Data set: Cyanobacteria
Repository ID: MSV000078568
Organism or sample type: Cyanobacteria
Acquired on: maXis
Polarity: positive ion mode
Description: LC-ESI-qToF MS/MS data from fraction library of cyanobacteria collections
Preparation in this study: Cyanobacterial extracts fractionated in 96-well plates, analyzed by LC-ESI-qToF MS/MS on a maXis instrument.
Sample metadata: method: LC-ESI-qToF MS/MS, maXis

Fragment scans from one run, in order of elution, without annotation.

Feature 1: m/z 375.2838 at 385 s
Peak m/z: 109.0722 124.0367 142.9064 173.1282 184.1364 193.0131 209.1572 235.0356 237.9945 275.1637 289.1507 290.9321 301.1438 315.1871 337.2497 348.7129 349.1552 350.7743 353.1895 359.1675 371.1974 373.2352
int: 86 93 80 77 82 86 100 73 73 75 73 73 77 80 80 98 73 80 80 84 82 84

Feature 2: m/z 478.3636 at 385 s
Peak m/z: 163.1473 169.0113 189.0558 210.0646 213.0831 216.1788 239.8460 240.0648 256.0129 261.1223 299.1685 317.1121 319.1989 380.1676 400.2820 402.2270 415.1983 430.1672 434.2639 441.7694 449.2901 461.3357
int: 51 64 46 56 46 45 52 63 52 100 49 60 49 54 46 45 52 49 99 62 61 49

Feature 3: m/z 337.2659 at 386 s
Peak m/z: 105.0003 109.0968 117.0703 123.0854 127.0572 139.0929 147.0796 177.1241 181.0067 191.1375 207.0995 208.1017 234.0721 235.1288 252.1683 258.2744 289.1512 291.1912 293.6971 319.2252 335.1885 335.2227
int: 6 6 6 8 7 9 7 10 7 7 100 7 6 10 7 11 6 7 9 8 8 13

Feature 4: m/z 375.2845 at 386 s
Peak m/z: 136.9866 139.1093 144.9949 149.9968 151.1076 160.0863 175.1496 184.0712 189.0882 194.1144 199.8389 202.0445 203.0979 219.1136 245.0532 275.0904 323.2098 334.2375 335.1730 343.1463 360.2346 373.2695
int: 47 47 63 47 41 49 61 48 100 49 56 48 48 42 60 47 57 53 53 53 47 47

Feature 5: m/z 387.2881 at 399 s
Peak m/z: 129.0698 151.1439 158.9951 161.0969 173.0933 177.0581 201.1624 215.0614 216.1192 220.9281 248.9237 254.0288 257.1145 259.8012 273.1416 287.1352 322.0907 324.1898 355.2610 385.1792 385.2363 385.2908
int: 28 34 30 31 35 32 29 33 30 29 34 31 35 44 28 28 28 28 28 86 100 48

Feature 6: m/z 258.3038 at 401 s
Peak m/z: 60.8866 90.0615 109.0988 133.0952 147.1156 150.1015 152.9523 154.9520 157.0994 159.0456 189.1619 192.8632 200.0300 201.0218 214.1147 219.0987 219.1341 223.0749 234.9158 239.2262 243.1443 256.2639
int: 62 51 56 60 56 56 67 60 62 62 64 71 57 56 64 56 54 54 61 85 61 100

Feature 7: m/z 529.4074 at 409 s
Peak m/z: 133.0615 152.0686 155.0322 157.1002 179.0533 200.0620 218.0968 220.0954 302.2503 314.1572 396.2605 431.2945 432.2537 453.2101 465.3154 467.3267 497.3352 498.3348 500.3500 500.4184 511.3916 525.8503
int: 21 21 24 21 21 28 25 47 23 23 23 22 22 22 33 100 63 45 31 23 21 27

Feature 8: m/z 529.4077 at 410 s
Peak m/z: 122.0572 129.9902 131.0927 134.0710 135.0543 152.0684 220.0965 235.1276 245.1042 260.1143 263.1912 277.1218 389.6894 446.1976 466.3246 467.2101 467.3205 468.3220 497.3340 498.3452 499.3402 507.3367
int: 31 35 28 28 33 28 36 48 38 70 31 35 30 30 30 33 93 30 100 38 37 30

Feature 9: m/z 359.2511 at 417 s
Peak m/z: 134.0710 140.1492 157.1202 162.1327 178.0988 193.0798 203.1386 209.1174 219.1044 219.1706 233.1128 239.0460 271.1754 277.1714 277.2277 290.9192 323.7625 334.1917 338.3841 341.2127 355.1487 357.1462
int: 53 52 52 52 49 100 55 62 53 53 89 56 52 49 55 60 62 61 54 67 55 94

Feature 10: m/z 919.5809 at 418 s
Peak m/z: 109.0974 133.1075 155.1065 276.0893 297.0291 299.0695 311.1356 319.0788 425.1761 513.1954 552.3287 591.2706 593.8667 626.0508 727.3334 762.5759 780.7654 797.4004 797.4604 873.4351 883.5017 901.4680
int: 100 88 91 82 80 100 98 84 82 89 82 84 84 86 89 84 84 80 82 82 84 86

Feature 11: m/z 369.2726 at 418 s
Peak m/z: 129.9857 135.1168 163.1478 174.0463 184.8992 185.1211 187.0536 233.1124 263.2012 280.2042 281.1442 284.1414 299.1557 314.8777 322.1394 323.1115 332.2670 346.2401 351.2264 356.1133 360.2479 367.1990
int: 66 77 59 56 88 92 58 67 77 73 59 60 62 60 60 58 63 67 100 69 63 73

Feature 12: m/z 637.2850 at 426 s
Peak m/z: 185.1290 203.0193 243.9498 269.1475 290.1974 317.2086 345.2391 374.3828 477.2104 491.2010 493.2424 505.1879 506.1834 506.2288 515.2024 516.2086 550.2126 551.2352 552.7633 565.2460 622.3618 634.2566
int: 27 28 26 24 26 44 100 29 28 33 28 73 37 31 43 35 86 30 26 26 41 25

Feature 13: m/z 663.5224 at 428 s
Peak m/z: 158.9622 181.1631 223.1389 261.1555 292.9083 317.2111 334.1813 341.2055 343.2242 345.2009 345.2400 346.2428 367.2380 369.2884 370.2411 371.8508 377.3036 417.2953 550.2366 593.2616 603.3848 645.3805
int: 7 8 7 8 7 11 7 10 7 20 100 12 7 7 7 7 7 7 7 7 8 8

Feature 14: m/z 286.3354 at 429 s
Peak m/z: 68.9818 123.1216 127.9928 148.8547 171.1165 175.1192 192.2160 213.1219 215.2039 220.9333 242.1700 284.2939 284.3311
int: 28 34 28 34 41 33 38 39 36 29 32 75 100

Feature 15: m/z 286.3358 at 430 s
Peak m/z: 119.9584 125.0919 142.0851 156.0896 167.1134 173.7997 175.1085 213.1246 246.0430 252.7388 267.1898 273.2076 284.2923 284.3307
int: 62 60 59 47 77 54 55 55 76 79 45 51 47 100

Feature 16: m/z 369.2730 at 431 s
Peak m/z: 120.9080 133.0868 145.1130 180.0771 193.1186 215.1566 228.1026 230.9814 240.1763 244.1084 244.1488 256.0580 261.1840 265.1671 293.2144 300.7923 314.2211 322.3319 340.1718 350.2610 364.3377 367.2225
int: 33 46 39 37 39 36 43 35 40 43 37 38 33 33 36 42 33 37 39 36 45 100

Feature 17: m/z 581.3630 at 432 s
Peak m/z: 158.9612 186.0561 263.1266 271.1556 357.2177 364.6986 369.2336 421.2364 422.2369 479.2446 485.6845 493.2646 494.2685 495.2678 496.2819 507.2665 508.2854 552.2758 553.2783 554.2881 555.2929 563.9720
int: 18 18 22 19 21 22 25 91 29 49 19 48 72 55 25 52 27 27 100 26 21 19

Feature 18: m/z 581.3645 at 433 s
Peak m/z: 403.2138 407.2252 408.2141 421.2366 422.2376 423.2417 435.2509 465.2287 476.2545 479.2410 480.2475 493.2567 494.2651 495.2658 496.2626 507.2733 508.2815 533.4879 550.5527 552.2661 553.2778 554.2860
int: 9 18 9 100 50 21 11 19 9 35 14 44 78 52 9 14 21 9 11 11 97 30

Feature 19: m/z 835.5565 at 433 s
Peak m/z: 159.1191 185.0396 219.1027 315.0998 357.2061 362.1418 373.1128 397.1465 437.1852 457.1552 483.2247 553.3044 597.2813 620.3098 621.2826 624.3044 634.3650 677.3544 678.3849 709.3759 789.4470 833.4651
int: 45 41 41 54 43 41 59 48 62 45 43 40 63 45 100 59 48 45 45 62 57 50

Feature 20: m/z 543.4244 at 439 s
Peak m/z: 147.0704 164.0280 176.0941 178.1012 207.0933 226.9498 234.1099 262.2588 276.1451 350.9349 361.2297 373.1977 374.2016 400.2147 407.2148 455.3215 481.3388 482.3404 511.3501 512.3607 513.3649 515.3810
int: 20 18 18 18 19 20 48 19 18 19 23 18 19 18 18 19 61 25 100 19 48 18

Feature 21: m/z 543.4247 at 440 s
Peak m/z: 136.0968 148.0737 152.0735 178.0820 213.0139 228.0545 234.1099 275.1297 346.2656 353.0817 383.2237 416.2744 481.3451 482.3419 485.1364 493.3161 507.9911 511.3485 512.3511 513.3629 513.4379 514.3752
int: 29 27 34 25 31 28 100 31 27 26 27 26 31 45 29 33 26 77 34 84 26 27

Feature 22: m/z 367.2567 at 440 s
Peak m/z: 90.0393 125.0917 133.1028 149.1287 157.1151 159.1167 161.0299 223.0909 232.1380 257.1544 268.1953 268.9028 273.0954 278.0963 288.9202 291.2144 321.2468 352.0730 360.2588 364.1933 365.1398 365.2578
int: 34 37 38 44 35 36 45 40 39 44 47 37 41 36 34 39 44 46 43 41 40 100

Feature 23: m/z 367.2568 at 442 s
Peak m/z: 145.1010 161.8161 167.0360 192.9775 207.0966 207.1367 208.1574 213.0690 220.7848 235.1308 259.1204 259.2517 260.9106 280.8671 298.1169 303.0291 309.1942 343.1662 344.1879 348.3383 356.8830 365.2682
int: 80 70 73 75 79 71 100 100 75 73 96 82 91 86 79 80 82 73 70 89 70 75

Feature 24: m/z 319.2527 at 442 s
Peak m/z: 105.0695 119.0852 120.0911 131.0872 135.1143 147.0754 151.0740 153.1290 155.1312 159.1142 161.0349 199.1251 201.1244 223.0612 229.1999 232.1168 236.1629 257.1963 274.1618 275.1996 303.2301 317.2098
int: 21 46 21 37 25 25 25 26 20 39 24 24 21 22 39 27 21 36 23 100 39 60

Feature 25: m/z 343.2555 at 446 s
Peak m/z: 72.0592 105.0701 111.0764 130.0809 145.1006 149.0972 157.1109 161.1334 177.0858 181.1012 183.1190 187.1460 215.1420 230.1294 239.1813 263.1782 277.2111 281.1863 290.7121 327.1472 327.2302 341.1785
int: 34 36 32 36 32 43 35 36 33 34 53 32 44 33 34 44 35 72 38 32 39 100

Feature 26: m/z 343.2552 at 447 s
Peak m/z: 121.1015 128.0283 129.0706 130.0852 159.0312 164.0942 173.0979 181.0956 187.1120 187.1421 187.1648 188.1160 214.1317 215.1387 233.1574 239.1718 263.1819 299.1957 300.2090 327.2296 341.1665 341.2701
int: 40 38 56 37 42 37 40 37 38 53 37 44 40 37 36 65 36 100 46 41 54 48

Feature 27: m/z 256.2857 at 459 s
Peak m/z: 117.0923 119.0858 132.9697 141.9308 151.1156 157.8892 160.1373 161.1435 217.0430 219.2117 226.8930 254.1479 254.1776
int: 87 89 98 93 91 82 96 100 96 82 93 91 69

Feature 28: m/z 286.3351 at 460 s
Peak m/z: 135.1191 144.1010 165.0977 173.1025 190.1714 200.9271 213.9472 220.9357 241.8383 244.1365 256.2110 267.1770 269.3111 284.2948 284.3459
int: 33 28 32 23 28 23 24 48 31 30 25 41 26 100 25

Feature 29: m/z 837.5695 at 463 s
Peak m/z: 226.9493 243.0852 329.1630 385.1788 397.1404 425.1855 558.2647 569.2597 581.2516 621.2911 622.2795 638.3945 651.3615 689.3886 691.3643 709.3785 710.3777 748.1522 749.4149 751.4097 820.5544 835.4866
int: 44 42 33 38 79 35 40 51 33 35 39 36 40 38 85 39 36 33 58 38 50 100

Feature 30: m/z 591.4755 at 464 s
Peak m/z: 57.9243 173.0216 184.8912 188.9225 195.0343 225.1616 229.1530 232.2112 255.1773 271.2086 337.9383 393.3545 397.2361 411.3620 412.3610 413.3719 421.2187 429.3704 453.2321 478.0986 571.4398 589.3899
int: 12 9 8 9 9 9 8 9 8 10 10 18 8 100 27 12 11 15 13 8 9 14
